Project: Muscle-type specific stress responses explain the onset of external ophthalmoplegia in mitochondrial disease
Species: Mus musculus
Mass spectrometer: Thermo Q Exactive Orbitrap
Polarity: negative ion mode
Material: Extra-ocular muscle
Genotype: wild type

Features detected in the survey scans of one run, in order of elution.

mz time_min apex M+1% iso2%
89.061 3.67 1.9e6 - -
101.025 3.67 2.3e5 - -
270.252 3.69 3.2e5 - -
165.041 3.69 2.6e5 - -
71.014 3.69 1.6e5 - -
75.007 3.71 1.4e6 - -
162.903 3.71 1.5e5 - -
75.026 3.73 1.2e6 - -
74.992 3.73 1.2e6 - -
171.139 3.73 2.0e5 - -
91.040 3.75 2.5e5 - -
135.971 3.75 1.5e5 - -
98.025 3.77 2.2e5 - -
60.980 3.80 4.2e6 - -
61.006 3.80 1.0e6 - -
103.999 3.82 2.1e5 - -
61.005 3.84 2.5e6 - -
72.009 3.84 1.7e5 - -
62.997 3.88 4.3e6 - -
279.233 3.88 1.3e5 - -
121.041 3.90 3.5e6 - -
60.021 3.90 1.2e5 - -
60.988 3.92 8.7e5 - -
199.170 3.92 2.5e5 - -
61.006 3.94 2.1e6 - -
311.296 3.94 7.0e5 - -
60.942 3.94 2.9e5 - -
60.980 3.98 3.7e6 - -
75.012 3.98 4.0e5 - -
121.041 4.00 3.9e6 - -
61.005 4.00 3.5e6 - -
299.259 4.00 6.8e5 24 -
297.280 4.00 2.8e5 - -
265.148 4.00 2.4e5 - -
91.022 4.02 1.9e6 - -
154.087 4.02 3.3e5 - -
168.964 4.02 3.0e5 - -
117.056 4.04 2.3e6 - -
241.073 4.04 4.9e5 - -
178.018 4.04 4.7e5 - -
239.140 4.04 2.1e5 - -
143.071 4.06 3.6e6 - -
190.054 4.06 3.2e6 - -
171.066 4.06 3.1e6 - -
186.114 4.06 2.5e6 - -
151.040 4.06 2.5e6 - -
257.176 4.06 1.8e6 16 -
237.125 4.06 1.7e6 19 -
199.098 4.06 1.2e6 - -
295.095 4.06 1.1e6 - -
128.586 4.06 9.7e5 - -
185.082 4.06 9.3e5 - -
183.103 4.06 8.1e5 - -
201.125 4.06 7.8e5 - -
157.087 4.06 7.5e5 - -
131.071 4.06 7.4e5 - -
208.075 4.06 7.4e5 - -
114.937 4.06 7.1e5 - -
245.151 4.06 6.9e5 - -
263.105 4.06 6.0e5 - -
171.103 4.06 5.5e5 - -
131.035 4.06 4.9e5 - -
237.091 4.06 4.9e5 - -
445.148 4.06 4.6e5 - -
169.087 4.06 4.5e5 - -
135.092 4.06 4.1e5 - -
172.111 4.06 3.5e5 - -
203.129 4.06 3.4e5 - -
177.077 4.06 3.2e5 - -
249.134 4.06 3.0e5 - -
299.186 4.06 2.7e5 - -
71.014 4.06 2.4e5 - -
148.052 4.06 1.9e5 - -
137.028 4.06 1.5e5 - -
126.936 4.08 5.2e6 - -
133.087 4.08 3.9e6 - -
128.933 4.08 3.6e6 - -
124.991 4.08 3.1e6 - -
174.023 4.08 2.7e6 - -
125.036 4.08 2.6e6 - -
143.090 4.08 2.6e6 - -
159.103 4.08 2.3e6 - -
150.097 4.08 2.2e6 - -
157.051 4.08 2.2e6 11 -
145.087 4.08 2.2e6 - -
121.578 4.08 2.1e6 - -
188.072 4.08 1.6e6 - -
188.002 4.08 1.6e6 - -
145.051 4.08 1.6e6 - -
82.946 4.08 1.4e6 - -
142.082 4.08 1.4e6 - -
87.045 4.08 1.4e6 - -
287.187 4.08 1.3e6 - -
227.140 4.08 1.3e6 - -
187.098 4.08 1.3e6 - -
176.039 4.08 1.2e6 - -
136.082 4.08 1.2e6 - -
135.074 4.08 1.2e6 - -
273.171 4.08 1.1e6 - -
233.103 4.08 1.1e6 - -
159.066 4.08 1.1e6 - -
127.077 4.08 1.1e6 - -
113.061 4.08 1.1e6 - -
201.113 4.08 1.0e6 - -
134.047 4.08 9.5e5 - -
201.077 4.08 9.4e5 - -
313.106 4.08 9.3e5 - -
231.135 4.08 8.9e5 - -
99.009 4.08 8.8e5 - -
215.093 4.08 8.3e5 - -
147.066 4.08 8.2e5 - -
271.155 4.08 8.1e5 - -
144.067 4.08 7.9e5 - -
180.034 4.08 7.8e5 - -
173.082 4.08 7.6e5 - -
301.202 4.08 7.5e5 - -
187.109 4.08 7.5e5 - -
285.171 4.08 7.5e5 - -
324.058 4.08 7.3e5 - -
173.046 4.08 7.0e5 - -
187.061 4.08 6.5e5 - -
146.028 4.08 6.5e5 - -
157.105 4.08 6.5e5 - -
130.033 4.08 6.2e5 - -
143.035 4.08 6.1e5 - -
203.093 4.08 6.0e5 - -
133.051 4.08 5.1e5 - -
126.002 4.08 5.0e5 - -
333.156 4.08 5.0e5 - -
93.035 4.08 4.5e5 - -
217.108 4.08 4.4e5 - -
227.129 4.08 4.1e5 - -
118.059 4.08 4.1e5 - -
175.098 4.08 3.7e5 - -
181.087 4.08 3.6e5 - -
213.078 4.08 3.2e5 - -
221.093 4.08 3.2e5 - -
165.103 4.08 3.1e5 - -
141.092 4.08 3.0e5 - -
251.104 4.08 3.0e5 - -
277.121 4.08 3.0e5 - -
99.046 4.08 3.0e5 - -
161.082 4.08 2.9e5 - -
91.649 4.08 1.4e5 - -
62.997 4.10 4.6e6 - -
61.006 4.10 4.4e6 - -
114.069 4.10 4.1e6 - -
229.145 4.10 3.9e6 15 -
212.990 4.10 2.3e6 - -
137.036 4.10 1.2e6 - -
85.030 4.10 1.2e6 - -
73.030 4.10 9.6e5 - -
217.119 4.10 7.9e5 - -
259.155 4.10 6.5e5 - -
241.083 4.10 6.4e5 - -
114.571 4.10 5.6e5 - -
75.045 4.10 3.0e5 - -
258.146 4.10 2.4e5 - -
175.073 4.12 1.8e6 - -
207.088 4.12 6.0e5 - -
102.056 4.12 2.2e5 - -
192.034 4.13 1.7e6 - -
133.992 4.13 6.1e5 - -
164.047 4.15 2.1e5 - -
58.030 4.15 1.9e5 - -
122.025 4.17 9.6e5 - -
151.051 4.17 5.7e5 - -
60.021 4.17 2.5e5 - -
61.006 4.19 4.2e6 - -
60.988 4.19 1.1e6 - -
297.244 4.19 1.9e5 - -
248.079 4.19 1.5e5 - -
197.059 4.21 4.3e6 7 -
162.023 4.21 3.8e5 - -
145.014 4.21 1.6e5 - -
158.046 4.21 1.6e5 - -
103.040 4.23 1.6e6 - -
172.098 4.23 2.7e5 - -
249.090 4.23 2.5e5 - -
60.980 4.25 5.2e6 - -
136.052 4.25 2.9e6 10 -
113.036 4.25 3.7e5 - -
159.030 4.25 2.8e5 - -
416.169 4.25 2.5e5 - -
213.012 4.25 1.9e5 - -
265.148 4.25 1.6e5 - -
115.040 4.27 3.6e6 7 -
86.025 4.27 3.4e5 - -
169.098 4.27 1.9e5 - -
114.056 4.27 1.8e5 - -
90.028 4.29 2.0e5 - -
189.040 4.29 1.9e5 - -
119.072 4.33 3.6e6 6 -
204.067 4.35 8.5e5 - -
353.145 4.35 6.6e5 - -
270.252 4.35 2.7e5 - -
244.130 4.37 1.8e5 - -
128.066 4.39 2.7e5 - -
168.963 4.39 1.8e5 - -
325.108 4.41 2.8e5 - -
227.129 4.41 2.5e5 - -
62.013 4.41 2.3e5 - -
187.109 4.41 2.1e5 - -
157.051 4.41 2.0e5 - -
212.002 4.43 3.5e6 10 -
88.041 4.43 5.9e5 - -
190.018 4.44 3.5e5 - -
159.066 4.44 2.2e5 - -
116.072 4.46 2.8e5 - -
255.226 4.46 2.5e5 - -
179.035 4.46 1.8e5 - -
111.009 4.48 2.3e5 - -
57.975 4.50 7.4e5 - -
99.046 4.50 6.4e5 - -
187.061 4.50 3.2e5 - -
160.062 4.50 2.5e5 - -
173.046 4.54 1.9e5 - -
60.997 4.56 1.3e6 - -
309.113 4.56 3.3e5 - -
438.218 4.56 2.8e5 - -
121.030 4.58 1.7e6 - -
60.988 4.58 9.9e5 - -
131.071 4.58 4.4e5 - -
281.099 4.58 3.4e5 - -
132.012 4.60 2.9e5 - -
437.214 4.62 9.7e5 - -
146.082 4.62 1.8e5 - -
91.649 4.62 1.4e5 - -
399.100 4.64 2.0e5 - -
90.028 4.64 1.5e5 - -
145.051 4.66 2.4e6 11 -
185.013 4.66 2.8e5 - -
92.975 4.66 2.6e5 - -
159.066 4.66 1.4e5 - -
91.040 4.68 2.5e5 - -
171.103 4.70 1.6e5 - -
60.980 4.72 1.7e6 - -
330.087 4.72 5.1e5 - -
60.981 4.76 5.1e6 - -
61.006 4.76 3.5e6 - -
257.139 4.76 1.6e5 - -
110.976 4.78 2.4e6 - -
111.020 4.78 2.1e6 - -
297.280 4.78 2.3e5 - -
117.056 4.78 2.1e5 - -
153.019 4.78 2.0e5 - -
60.988 4.80 1.4e6 - -
255.226 4.81 2.2e5 - -
215.129 4.83 9.4e5 - -
130.051 4.85 6.1e5 - -
180.034 4.85 2.6e5 - -
143.071 4.85 1.7e5 - -
120.997 4.87 1.3e5 - -
426.286 4.89 7.5e5 31 -
60.998 4.91 1.2e6 - -
154.087 4.91 1.7e5 - -
61.006 4.93 4.6e6 - -
62.013 4.93 2.4e5 - -
130.023 4.93 2.2e5 - -
60.981 4.97 4.0e6 - -
117.020 4.97 3.3e5 - -
223.119 4.97 3.0e5 - -
203.104 4.97 1.9e5 - -
265.148 4.99 2.0e5 - -
171.103 4.99 1.5e5 - -
107.061 5.01 6.7e5 - -
192.023 5.01 1.8e5 - -
189.004 5.03 3.6e5 - -
62.997 5.05 5.3e6 - -
263.113 5.05 4.0e5 - -
245.139 5.05 1.3e5 - -
161.046 5.07 2.6e5 - -
148.007 5.07 2.1e5 - -
114.936 5.09 1.6e5 - -
166.018 5.11 2.6e6 - -
301.093 5.11 4.3e5 - -
213.078 5.11 2.3e5 - -
129.056 5.13 6.3e5 - -
163.061 5.13 4.4e5 - -
297.243 5.13 2.0e5 - -
135.044 5.15 5.6e5 - -
267.093 5.15 5.0e5 - -
143.071 5.15 2.1e5 - -
60.980 5.16 5.1e6 - -
134.088 5.16 1.7e5 - -
135.051 5.18 1.4e6 - -
533.186 5.18 7.1e5 - -
255.226 5.18 1.6e5 - -
61.006 5.20 5.2e6 - -
266.089 5.20 3.7e6 - -
129.092 5.20 1.5e5 - -
103.040 5.22 2.5e6 - -
417.117 5.22 4.5e5 - -
142.051 5.24 2.1e5 - -
87.045 5.24 1.7e5 - -
196.029 5.28 6.4e5 - -
67.030 5.28 1.3e5 - -
285.074 5.30 2.3e5 - -
94.991 5.32 2.8e5 - -
315.085 5.34 6.2e5 - -
239.044 5.36 4.5e5 - -
89.022 5.40 2.5e6 - -
62.997 5.42 4.8e6 - -
61.006 5.42 4.5e6 - -
259.155 5.42 2.0e5 - -
89.047 5.44 2.0e6 - -
181.051 5.48 2.1e6 13 -
73.030 5.50 2.4e5 - -
60.981 5.51 1.9e6 - -
178.018 5.51 7.0e5 - -
61.006 5.55 3.9e6 - -
206.057 5.59 3.1e5 - -
160.062 5.63 4.9e5 - -
61.006 5.65 4.3e6 - -
60.021 5.65 2.2e5 - -
156.013 5.65 2.0e5 - -
89.016 5.71 9.7e5 - -
73.030 5.75 2.6e5 - -
289.037 5.75 2.4e5 - -
112.052 5.77 2.7e6 - -
61.006 5.81 3.9e6 - -
299.259 5.81 5.9e5 - -
130.087 5.83 2.6e5 - -
188.045 5.84 8.7e5 - -
89.035 5.86 9.8e5 - -
89.016 5.88 1.3e6 - -
60.981 5.88 1.3e6 - -
60.988 5.88 8.3e5 - -
90.027 5.88 5.7e5 - -
61.006 5.90 1.3e6 - -
311.296 5.90 4.7e5 - -
187.048 5.90 3.9e5 - -
61.044 5.90 2.5e5 - -
289.141 5.92 4.4e5 - -
115.040 5.92 3.8e5 - -
72.993 5.92 2.1e5 - -
186.046 5.96 3.2e6 - -
221.012 5.98 1.1e6 - -
199.038 5.98 6.8e5 - -
129.019 6.00 2.6e6 - -
179.056 6.00 1.4e6 - -
435.089 6.00 1.4e6 - -
233.084 6.00 6.6e5 - -
408.142 6.00 5.9e5 - -
117.056 6.00 4.3e5 - -
61.006 6.02 2.2e6 - -
89.031 6.04 1.6e6 - -
225.098 6.04 1.1e6 - -
333.094 6.04 9.9e5 - -
243.124 6.04 3.9e5 - -
115.076 6.04 2.4e5 - -
61.006 6.06 3.9e6 - -
89.021 6.06 2.8e6 - -
60.991 6.06 2.6e6 - -
101.025 6.06 4.5e5 - -
62.997 6.08 4.4e6 - -
91.040 6.08 4.2e6 - -
103.040 6.08 1.4e6 - -
60.988 6.08 6.9e5 - -
129.031 6.08 5.3e5 - -
285.271 6.08 5.1e5 - -
86.025 6.08 3.3e5 - -
147.045 6.08 2.5e5 - -
145.051 6.08 2.1e5 - -
161.057 6.10 5.4e5 - -
162.023 6.10 2.2e5 - -
60.980 6.12 4.6e6 - -
94.981 6.14 1.1e6 - -
339.051 6.14 1.0e6 - -
252.066 6.14 4.5e5 - -
487.132 6.16 9.8e5 - -
63.992 6.16 2.6e5 - -
224.052 6.16 1.6e5 - -
328.045 6.17 5.2e5 - -
236.005 6.17 5.0e5 - -
342.121 6.17 2.6e5 - -
87.045 6.19 3.6e6 - -
196.083 6.19 1.3e6 - -
137.071 6.19 6.9e5 - -
69.035 6.19 3.1e5 - -
55.019 6.19 2.3e5 - -
245.077 6.19 2.2e5 - -
85.030 6.21 1.3e6 - -
198.062 6.21 5.5e5 - -
129.092 6.21 2.4e5 - -
271.139 6.21 2.3e5 - -
103.077 6.21 2.1e5 - -
199.170 6.21 2.0e5 - -
436.093 6.23 2.5e5 - -
195.087 6.23 1.9e5 - -
136.070 6.25 3.9e6 - -
169.018 6.25 2.7e6 - -
119.035 6.25 1.0e6 - -
413.087 6.25 3.7e5 - -
143.071 6.25 1.8e5 - -
71.014 6.27 1.6e6 - -
58.006 6.27 5.0e5 - -
116.036 6.27 2.8e5 - -
235.039 6.29 2.4e5 - -
88.049 6.29 1.9e5 - -
